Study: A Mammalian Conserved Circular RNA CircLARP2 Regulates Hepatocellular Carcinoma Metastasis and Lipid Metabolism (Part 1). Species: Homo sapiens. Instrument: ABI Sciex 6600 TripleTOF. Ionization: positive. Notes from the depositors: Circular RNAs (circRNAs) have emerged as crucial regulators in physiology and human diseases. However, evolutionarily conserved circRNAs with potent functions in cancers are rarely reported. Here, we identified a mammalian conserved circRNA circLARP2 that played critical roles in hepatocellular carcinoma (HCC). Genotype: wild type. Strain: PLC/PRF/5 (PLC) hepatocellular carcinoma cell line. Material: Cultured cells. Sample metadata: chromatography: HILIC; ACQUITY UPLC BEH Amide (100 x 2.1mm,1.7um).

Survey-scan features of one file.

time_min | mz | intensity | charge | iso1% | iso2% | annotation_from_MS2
6.16 | 285.155 | 2.1e4 | - | - | - |
6.20 | 160.132 | 2.7e5 | 1 | 8 | - | 5-Aminovaleric acid betaine, C8H18NO2 [M]+
6.20 | 553.164 | 8.8e4 | 1 | 22 | 12 | C16H40KN2O12P2+
6.20 | 361.207 | 5.4e4 | 1 | 19 | - |
6.21 | 343.196 | 3.8e4 | 1 | 17 | - |
6.22 | 104.106 | 1.8e5 | 1 | 7 | - |
6.22 | 665.742 | 2.5e4 | 1 | 22 | - |
6.23 | 258.110 | 8.6e6 | 1 | 7 | 1 |
6.23 | 515.211 | 1.4e6 | 1 | 16 | 3 | C16H41N2O12P2+
6.23 | 537.192 | 7.7e5 | 1 | 17 | 4 | C16H40N2NaO12P2+
6.23 | 794.295 | 5.4e5 | 1 | 27 | 7 |
6.23 | 1051.397 | 4.3e4 | 1 | 39 | 14 |
6.23 | 810.266 | 3.5e4 | 1 | 39 | 25 |
6.24 | 772.314 | 4.2e4 | 1 | 25 | - |
6.24 | 257.313 | 3.5e4 | - | - | - |
6.27 | 291.118 | 4.1e4 | - | - | - | C11H19N2O7+
6.29 | 271.037 | 3.3e4 | - | - | - |
6.31 | 249.052 | 1.5e5 | 1 | 13 | 8 | C8H13N2O5S+
6.32 | 311.123 | 6.4e4 | 1 | 20 | - | Glutamyltyrosine, C14H18N2O6 [M+H]+
6.33 | 296.065 | 3.2e5 | 1 | 9 | - | C8H20NO6P [M+K]+
6.33 | 271.034 | 3.6e4 | 1 | 9 | - |
6.34 | 280.092 | 1.1e6 | 1 | 8 | 1 |
6.34 | 221.017 | 3.4e4 | 1 | 8 | - |
6.34 | 467.132 | 2.2e4 | 1 | 22 | 7 |
6.35 | 247.128 | 8.5e4 | 1 | 14 | - |
6.35 | 198.084 | 2.7e4 | - | - | - |
6.37 | 203.052 | 3.4e5 | 1 | 6 | 1 |
6.37 | 389.047 | 2.1e4 | 1 | 17 | 40 |
6.38 | 178.058 | 1.6e5 | 1 | 5 | - |
6.38 | 170.092 | 1.3e5 | 1 | 8 | 1 |
6.38 | 517.125 | 2.2e4 | 1 | 16 | - |
6.42 | 238.044 | 1.1e5 | 1 | 7 | - |
6.42 | 216.062 | 1.0e5 | 1 | 6 | 2 |
6.42 | 734.098 | 4.0e4 | 1 | 20 | 5 |
6.42 | 124.086 | 3.6e4 | - | - | - |
6.42 | 971.134 | 3.3e4 | 1 | 23 | 8 |
6.42 | 497.061 | 2.6e4 | 1 | 13 | - |
6.42 | 254.018 | 2.3e4 | 1 | 7 | - |
6.44 | 198.052 | 3.3e4 | 1 | 7 | - |
6.51 | 636.080 | 2.6e4 | 1 | 21 | 7 |
6.54 | 361.182 | 5.5e4 | 1 | 18 | 3 |
6.65 | 110.070 | 5.1e5 | 1 | 5 | - |
6.65 | 83.059 | 2.7e4 | - | - | - |
6.66 | 156.076 | 8.5e5 | 1 | 6 | 1 |
6.66 | 84.043 | 2.3e5 | 1 | 4 | - |
6.68 | 148.059 | 5.8e5 | 1 | 5 | 1 |
6.68 | 130.049 | 3.9e5 | 1 | 4 | 1 |
6.68 | 102.054 | 6.6e4 | 1 | 6 | - |
6.69 | 198.037 | 2.3e4 | 1 | 7 | - |
6.70 | 255.057 | 3.7e4 | 1 | 9 | - |
6.70 | 134.044 | 2.8e4 | 1 | 6 | - |
6.74 | 387.150 | 2.8e4 | 1 | 16 | - | C13H28N2O9P+
6.75 | 409.133 | 7.6e4 | 1 | 14 | 3 |
6.75 | 425.107 | 6.0e4 | 1 | 15 | 8 | C13H27KN2O9P+
6.75 | 285.068 | 2.1e4 | 1 | 11 | - |
6.87 | 219.097 | 4.1e4 | 1 | 9 | - | Gamma-Glutamylalanine, C8H14N2O5 [M+H]+
6.92 | 355.073 | 7.8e4 | 1 | 13 | 9 |
6.92 | 377.054 | 2.8e4 | 1 | 14 | - |
6.92 | 227.113 | 2.1e4 | 1 | 12 | - |
7.01 | 568.182 | 7.7e4 | 1 | 18 | 5 |
7.03 | 249.107 | 1.9e5 | 1 | 8 | 1 |
7.03 | 271.088 | 2.4e4 | 1 | 10 | - |
7.03 | 231.095 | 2.2e4 | - | - | - |
7.10 | 205.081 | 1.5e5 | 1 | 7 | 1 | Glutamylglycine, C7H12N2O5 [M+H]+
7.10 | 227.063 | 3.0e4 | 1 | 9 | - |
7.10 | 130.049 | 2.3e4 | - | - | - |
7.13 | 245.112 | 2.4e5 | 1 | 9 | 1 |
7.19 | 267.023 | 2.1e4 | 1 | 7 | - |
7.21 | 231.097 | 5.1e4 | 1 | 8 | - |
7.26 | 298.052 | 7.8e4 | 1 | 11 | - |
7.28 | 664.114 | 9.2e5 | 1 | 21 | 4 |
7.28 | 564.047 | 2.3e4 | 1 | 22 | - |
7.29 | 542.066 | 2.5e5 | 1 | 15 | 4 |
7.29 | 524.056 | 1.5e5 | 1 | 15 | 3 |
7.29 | 123.055 | 8.8e4 | 1 | 7 | - |
7.29 | 428.034 | 3.7e4 | 1 | 12 | 3 |
7.30 | 332.561 | 1.6e5 | 2 | 23 | - |
7.30 | 262.102 | 3.2e4 | 1 | 12 | 13 | C9H16N3O6+
7.34 | 204.086 | 5.8e5 | 1 | 8 | 1 | C8H14NO5+
7.34 | 138.054 | 4.2e5 | 1 | 6 | - | C7H8NO2+
7.34 | 335.073 | 2.7e5 | 1 | 7 | 2 | C9H20O11P+
7.34 | 168.064 | 1.7e5 | 1 | 9 | - |
7.34 | 405.008 | 9.4e4 | 1 | 9 | 2 |
7.34 | 126.054 | 5.0e4 | 1 | 6 | - | C6H8NO2+
7.34 | 426.989 | 4.1e4 | 1 | 9 | 4 |
7.34 | 371.143 | 3.9e4 | 1 | 16 | - |
7.34 | 96.043 | 3.2e4 | 1 | 5 | - |
7.34 | 630.067 | 2.7e4 | 1 | 21 | 6 |
7.34 | 422.032 | 2.1e4 | 1 | 12 | - |
7.35 | 608.087 | 4.7e5 | 1 | 16 | 4 |
7.35 | 186.075 | 4.5e5 | 1 | 7 | 1 |
7.35 | 809.006 | 3.1e4 | 1 | 21 | 7 |
7.36 | 407.164 | 3.8e5 | 1 | 17 | 3 | C16H27N2O10+
7.36 | 144.065 | 1.6e5 | 1 | 6 | 1 |
7.37 | 112.999 | 4.1e4 | - | - | - |
7.42 | 489.113 | 1.6e5 | 1 | 10 | 3 |
7.42 | 136.061 | 3.2e4 | - | - | - |
7.43 | 490.223 | 3.5e4 | 1 | 26 | 6 |
7.48 | 156.076 | 1.2e5 | 1 | 8 | - |
7.48 | 110.070 | 6.7e4 | - | - | - |
7.50 | 324.058 | 9.2e4 | - | - | - |
7.50 | 615.149 | 2.7e4 | 1 | 25 | - |
7.50 | 346.040 | 2.7e4 | - | - | - |
7.51 | 729.395 | 3.8e4 | 3 | 116 | - |
7.51 | 112.050 | 2.2e4 | - | - | - |
7.54 | 348.069 | 1.1e6 | 1 | 9 | 1 |
7.54 | 307.058 | 7.7e4 | 1 | 12 | 6 | C10H15N2O7S+
7.54 | 289.048 | 3.3e4 | 1 | 12 | - |
7.56 | 405.009 | 3.4e5 | 1 | 9 | 2 |
7.56 | 584.086 | 5.1e4 | 1 | 18 | - | Uridine diphosphate glucose, C15H24N2O17P2 [M+NH4]+
7.56 | 422.034 | 4.7e4 | - | - | - |
7.56 | 809.009 | 2.6e4 | - | - | - |
7.56 | 204.085 | 2.2e4 | - | - | - |
7.56 | 186.075 | 2.1e4 | 1 | 7 | - |
7.57 | 247.092 | 3.8e4 | 1 | 13 | - |
7.57 | 426.990 | 3.1e4 | 1 | 12 | - |
7.58 | 212.042 | 4.8e5 | 1 | 4 | 1 |
7.58 | 423.076 | 4.3e4 | 1 | 11 | - | C8H21N6O10P2+
7.58 | 132.076 | 3.9e4 | 1 | 8 | - |
7.58 | 114.065 | 2.1e4 | - | - | - |
7.60 | 180.087 | 3.6e4 | - | - | - |
7.60 | 277.139 | 3.4e4 | 1 | 13 | - |
7.61 | 305.095 | 2.1e4 | 1 | 16 | - |
7.64 | 325.042 | 4.3e4 | 1 | 12 | - |
7.65 | 234.087 | 9.0e4 | 1 | 12 | 2 | C11H12N3O3+
7.65 | 123.054 | 3.3e4 | 1 | 6 | - |
7.72 | 324.044 | 5.1e4 | - | - | - |
7.72 | 444.029 | 2.3e4 | - | - | - |
7.73 | 284.052 | 2.0e5 | 1 | 8 | 2 |
7.73 | 302.063 | 3.3e4 | 1 | 11 | - |
7.76 | 203.149 | 4.0e4 | - | - | - | Symmetric dimethylarginine, C8H18N4O2 [M+H]+
7.81 | 428.035 | 9.0e4 | 1 | 12 | 3 |
7.83 | 198.026 | 4.7e4 | 1 | 4 | - |
7.83 | 427.093 | 4.5e4 | - | - | - |
7.84 | 277.103 | 1.8e5 | 1 | 11 | 2 |
7.86 | 263.086 | 5.0e4 | - | - | - |
7.87 | 292.982 | 1.9e5 | 1 | 4 | 2 |
7.87 | 310.008 | 9.1e4 | 1 | 6 | - |
7.87 | 245.076 | 6.7e4 | 1 | 16 | - |
7.87 | 314.963 | 2.9e4 | 1 | 6 | - |
7.87 | 584.954 | 2.4e4 | 1 | 11 | - |
7.88 | 484.114 | 1.1e5 | 1 | 16 | 9 |
7.88 | 334.123 | 1.0e5 | 1 | 12 | 2 |
7.88 | 176.994 | 7.8e4 | 1 | 5 | - |
7.94 | 405.008 | 1.0e5 | 1 | 10 | 3 | C9H15N2O12P2+
7.94 | 422.033 | 3.1e4 | - | - | - |
8.01 | 223.073 | 2.7e4 | 1 | 11 | - |
8.03 | 170.057 | 1.1e5 | 1 | 5 | 1 |
8.03 | 352.115 | 2.3e4 | - | - | - | C12H22N3O7S+
8.04 | 246.181 | 1.1e5 | 1 | 12 | 2 | C11H24N3O3+
8.04 | 389.130 | 4.5e4 | - | - | - |
8.05 | 322.075 | 6.3e4 | 1 | 12 | - |
8.05 | 507.999 | 2.2e4 | 1 | 14 | - |
8.07 | 375.223 | 2.8e4 | 1 | 25 | - |
8.07 | 72.080 | 2.4e4 | - | - | - |
8.08 | 427.093 | 5.0e4 | 1 | 14 | 11 |
8.08 | 375.220 | 2.9e4 | 1 | 24 | - |
8.08 | 399.143 | 2.4e4 | - | - | - |
8.09 | 175.118 | 5.1e4 | 1 | 8 | - |
8.11 | 357.248 | 2.9e4 | 1 | 20 | - |
8.11 | 337.898 | 2.8e4 | - | - | - |
8.12 | 392.128 | 2.5e4 | - | - | - |
8.13 | 242.642 | 4.1e5 | 2 | 23 | - |
8.13 | 484.274 | 1.4e5 | 1 | 20 | 4 |
8.13 | 484.973 | 3.3e4 | - | - | - |
8.16 | 369.247 | 1.2e5 | 1 | 21 | - |
8.18 | 262.049 | 3.1e4 | - | - | - |
8.19 | 613.154 | 2.3e4 | 1 | 31 | 12 |
8.23 | 889.121 | 4.0e4 | - | - | - |
8.23 | 889.445 | 2.2e4 | - | - | - |
8.25 | 98.983 | 2.5e4 | - | - | - |
8.28 | 86.096 | 4.0e4 | - | - | - |
8.29 | 124.999 | 6.7e4 | - | - | - |
8.30 | 184.072 | 6.8e6 | 1 | 4 | - | C5H15NO4P+
8.30 | 367.138 | 2.7e6 | - | - | - | C10H29N2O8P2+
8.31 | 550.201 | 8.4e4 | 1 | 20 | 5 |
8.31 | 206.055 | 5.3e4 | 1 | 7 | - |
8.31 | 183.507 | 3.2e4 | - | - | - |
8.31 | 389.120 | 2.7e4 | 1 | 22 | - |
8.32 | 206.053 | 4.6e4 | 1 | 8 | - |
8.33 | 186.075 | 4.7e4 | - | - | - |
8.34 | 368.141 | 2.8e5 | 1 | 18 | 2 |
8.35 | 104.107 | 6.1e4 | 1 | 7 | - | C5H14NO+
8.36 | 389.117 | 3.6e4 | - | - | - |
8.36 | 287.172 | 2.8e4 | 1 | 13 | - |
8.46 | 427.103 | 3.0e4 | 1 | 30 | - |
8.67 | 857.367 | 6.7e4 | - | - | - |
8.67 | 857.470 | 5.8e4 | - | - | - |
8.67 | 954.958 | 3.0e4 | - | - | - |
8.68 | 952.521 | 6.3e4 | - | - | - |
8.68 | 779.519 | 6.1e4 | - | - | - |
8.68 | 1071.334 | 5.0e4 | 2 | 66 | - |
8.68 | 779.429 | 4.9e4 | - | - | - |
8.68 | 857.265 | 4.8e4 | 2 | 53 | - |
8.68 | 779.607 | 4.8e4 | - | - | - |
8.68 | 1071.585 | 4.7e4 | - | - | - |
8.68 | 1071.461 | 4.7e4 | 1 | 5 | - |
8.68 | 952.413 | 4.3e4 | 3 | 104 | - |
8.68 | 714.729 | 4.1e4 | - | - | - |
8.68 | 857.170 | 3.6e4 | 2 | 83 | - |
